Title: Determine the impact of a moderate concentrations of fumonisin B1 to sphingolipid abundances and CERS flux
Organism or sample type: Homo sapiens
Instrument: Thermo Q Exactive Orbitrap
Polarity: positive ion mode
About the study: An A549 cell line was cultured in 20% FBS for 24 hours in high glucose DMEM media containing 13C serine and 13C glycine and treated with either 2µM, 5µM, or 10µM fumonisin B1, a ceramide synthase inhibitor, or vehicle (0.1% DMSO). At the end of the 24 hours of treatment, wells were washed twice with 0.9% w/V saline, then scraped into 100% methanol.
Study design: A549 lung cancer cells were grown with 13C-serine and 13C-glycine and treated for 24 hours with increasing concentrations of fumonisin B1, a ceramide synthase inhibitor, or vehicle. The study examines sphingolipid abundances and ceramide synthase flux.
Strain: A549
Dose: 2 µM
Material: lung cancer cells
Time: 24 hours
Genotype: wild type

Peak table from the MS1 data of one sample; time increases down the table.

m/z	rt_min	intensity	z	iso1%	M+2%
363.253	8.77	4.1e5	-	-	-
463.415	8.77	2.5e5	1	33	-
551.453	8.77	1.5e5	1	28	-
358.368	8.80	6.7e5	1	24	-
549.417	8.81	9.5e5	2	59	-
1080.800	8.81	8.0e5	1	56	19
328.321	8.83	2.0e5	1	20	-
340.394	8.84	4.4e5	-	-	-
524.453	8.85	1.2e6	1	28	-
453.319	8.85	4.6e5	1	25	-
507.426	8.86	2.3e5	1	28	-
621.495	8.86	1.7e5	1	32	-
1036.774	8.87	1.2e6	1	60	21
527.404	8.87	8.7e5	2	59	-
561.277	8.87	1.8e5	1	40	-
473.282	8.88	1.6e6	1	29	5
417.219	8.88	2.4e5	1	30	-
313.274	8.89	2.0e5	1	20	-
490.309	8.89	2.0e5	1	32	-
393.373	8.89	2.0e5	1	30	19
992.748	8.92	1.9e6	1	49	15
505.390	8.92	8.1e5	2	59	-
496.877	8.92	1.6e5	-	-	-
395.389	8.95	1.3e6	1	24	3
412.415	8.95	6.4e5	1	26	-
417.371	8.95	2.7e5	1	27	-
577.468	8.95	2.6e5	1	37	-
463.400	8.96	3.1e5	1	23	-
480.426	8.96	7.2e5	1	27	-
408.309	8.97	2.4e5	-	-	-
483.377	9.00	6.3e5	2	53	-
306.277	9.01	2.5e5	1	18	-
474.314	9.01	2.2e5	-	-	-
327.289	9.02	1.6e5	-	-	-
552.403	9.03	6.7e5	1	25	-
463.415	9.03	2.1e5	1	39	-
555.424	9.04	1.6e5	1	33	-
461.364	9.05	5.0e5	2	51	-
533.442	9.05	4.5e5	1	28	-
379.318	9.05	2.6e5	1	20	-
313.274	9.06	2.4e5	1	22	-
355.321	9.06	2.3e5	1	26	-
419.373	9.07	3.5e5	1	22	-
379.282	9.07	2.5e5	1	19	-
436.400	9.08	5.5e5	1	22	-
357.300	9.08	2.7e5	1	26	-
441.355	9.08	1.7e5	1	28	-
465.431	9.11	4.7e5	1	31	-
447.420	9.12	3.1e5	1	34	-
439.351	9.12	3.0e5	2	53	-
482.457	9.13	2.9e5	-	-	-
401.342	9.13	2.1e5	1	26	-
489.416	9.14	7.2e5	1	30	-
487.413	9.14	2.0e5	1	35	-
484.473	9.16	3.8e5	1	32	-
489.428	9.17	1.2e6	1	31	-
511.398	9.17	4.1e5	-	-	-
467.446	9.17	3.9e5	1	29	-
503.444	9.17	3.2e5	1	28	-
449.436	9.17	2.2e5	1	30	-
381.298	9.17	1.7e6	1	22	3
341.305	9.17	8.0e5	1	21	-
359.316	9.18	9.5e5	1	21	-
376.342	9.18	5.1e5	1	20	-
310.310	9.18	3.6e5	1	24	-
927.461	9.20	2.5e5	2	107	-
657.235	9.21	3.7e5	1	24	-
392.373	9.21	3.5e5	1	21	-
905.479	9.21	2.4e5	2	95	-
397.329	9.21	1.8e5	-	-	-
375.347	9.21	1.7e5	-	-	-
397.147	9.22	2.0e5	-	-	-
421.329	9.24	2.9e5	1	29	-
327.289	9.25	2.0e5	1	24	-
399.347	9.26	2.3e5	1	33	-
462.415	9.27	1.4e6	1	24	-
445.389	9.27	1.1e6	1	23	-
467.371	9.27	4.9e5	1	32	-
559.470	9.27	2.0e5	1	41	-
755.589	9.27	1.5e5	1	28	-
378.334	9.29	3.1e5	1	32	-
695.444	9.29	1.5e5	1	43	-
312.326	9.30	5.1e5	1	23	-
331.321	9.33	2.0e5	-	-	-
702.214	9.35	5.4e5	1	56	39
711.562	9.36	1.6e5	1	44	-
423.323	9.39	3.1e5	1	33	-
418.389	9.40	9.2e5	1	26	-
423.345	9.40	3.9e5	1	24	-
342.337	9.41	2.6e5	1	23	-
313.321	9.42	8.5e5	1	20	-
325.310	9.43	1.8e5	-	-	-
311.294	9.44	5.1e5	1	16	-
667.536	9.44	2.2e5	1	41	-
393.298	9.44	1.7e5	-	-	-
561.486	9.45	2.7e5	-	-	-
536.408	9.45	2.3e5	1	34	-
336.326	9.46	1.9e5	-	-	-
538.423	9.47	3.6e5	-	-	-
545.454	9.49	2.5e5	-	-	-
704.531	9.50	1.7e5	1	45	-
540.499	9.51	3.5e5	1	45	-
523.472	9.51	3.2e5	1	40	-
516.343	9.51	2.9e5	1	28	-
360.326	9.51	2.9e5	-	-	-
494.361	9.51	1.1e6	1	27	-
538.325	9.51	2.2e5	-	-	-
357.336	9.52	4.1e5	-	-	-
358.331	9.52	2.4e5	-	-	-
383.331	9.52	2.1e5	-	-	-
497.382	9.52	1.9e5	-	-	-
623.509	9.53	5.6e5	-	-	-
645.492	9.53	1.9e5	-	-	-
819.517	9.54	8.6e5	1	61	-
436.342	9.54	8.5e5	1	16	-
374.363	9.54	7.2e5	1	18	-
449.337	9.54	3.6e5	1	32	-
663.454	9.54	3.3e5	-	-	-
441.334	9.54	3.2e5	-	-	-
408.311	9.54	3.0e5	-	-	-
764.640	9.54	2.4e5	-	-	-
660.489	9.54	1.9e5	-	-	-
769.595	9.54	1.9e5	-	-	-
617.512	9.54	1.8e5	-	-	-
1511.750	9.55	2.9e5	-	-	-
901.521	9.55	2.9e5	-	-	-
575.502	9.55	2.3e5	1	39	-
379.319	9.55	2.0e5	-	-	-
1189.706	9.55	1.8e5	-	-	-
495.269	9.55	1.8e5	-	-	-
666.619	9.56	2.3e5	-	-	-
923.502	9.57	2.0e5	-	-	-
538.444	9.58	2.3e5	-	-	-
372.319	9.58	3.7e5	-	-	-
783.574	9.58	2.0e5	-	-	-
710.455	9.58	2.0e5	1	43	-
388.342	9.59	3.0e5	-	-	-
371.316	9.61	1.3e6	-	-	-
430.353	9.61	2.6e5	-	-	-
579.483	9.62	5.2e5	1	41	-
393.297	9.62	2.8e5	-	-	-
413.326	9.62	2.6e5	1	24	-
435.308	9.62	2.5e5	-	-	-
809.565	9.62	1.7e5	1	54	-
730.547	9.63	4.0e5	1	45	16
752.529	9.64	2.4e5	1	45	-
505.462	9.66	2.2e5	-	-	-
360.290	9.67	4.3e5	1	28	-
320.292	9.69	4.9e5	1	24	-
609.629	9.69	4.1e5	1	39	-
358.368	9.69	2.3e5	-	-	-
1153.175	9.69	1.6e5	-	-	-
623.645	9.70	1.2e6	1	44	9
387.362	9.70	2.3e5	1	38	-
407.349	9.70	2.0e5	1	33	-
334.308	9.71	1.1e6	1	24	-
645.627	9.71	1.9e5	1	60	-
427.355	9.71	1.7e5	-	-	-
535.457	9.72	7.5e5	1	33	-
557.439	9.72	2.4e5	1	34	-
401.341	9.72	2.0e5	1	34	-
336.290	9.75	5.1e5	1	23	-
319.263	9.75	3.3e5	1	25	-
776.298	9.81	1.3e6	1	33	4
798.279	9.81	7.9e5	1	30	6
513.413	9.82	6.2e5	1	27	-
491.431	9.83	1.4e6	1	23	-
435.420	9.83	2.0e5	1	31	-
580.434	9.84	1.8e5	1	30	-
759.931	9.84	1.6e5	2	67	-
545.282	9.85	1.0e6	1	39	9
540.327	9.85	7.2e5	1	45	10
369.352	9.85	2.8e5	-	-	-
571.397	9.85	2.3e5	-	-	-
730.255	9.85	1.5e5	-	-	-
814.274	9.86	1.7e5	1	35	-
437.436	9.88	1.4e6	1	29	5
454.462	9.88	7.4e5	1	31	-
792.292	9.88	2.2e5	1	35	-
459.417	9.88	2.2e5	1	30	-
561.256	9.88	1.6e5	1	40	-
766.545	9.89	3.9e5	-	-	-
749.544	9.92	3.3e5	1	45	-
681.428	9.92	2.6e5	1	39	-
705.414	9.92	2.4e5	2	101	-
698.455	9.92	1.9e5	1	49	-
716.405	9.92	1.6e5	2	74	-
1365.858	9.92	6.1e5	1	62	34
1387.840	9.92	4.6e5	1	78	27
796.263	9.92	4.1e5	1	33	-
790.313	9.92	2.3e5	-	-	-
1382.884	9.93	5.1e5	1	64	32
606.450	9.93	2.7e5	1	44	-
505.462	9.93	2.5e5	1	34	-
447.405	9.94	1.8e6	1	30	-
469.387	9.94	5.5e5	1	31	-
547.472	9.94	1.8e5	1	43	-
483.324	9.94	1.7e5	-	-	-
711.877	9.95	7.5e5	2	70	-
776.233	9.95	5.8e5	1	59	47
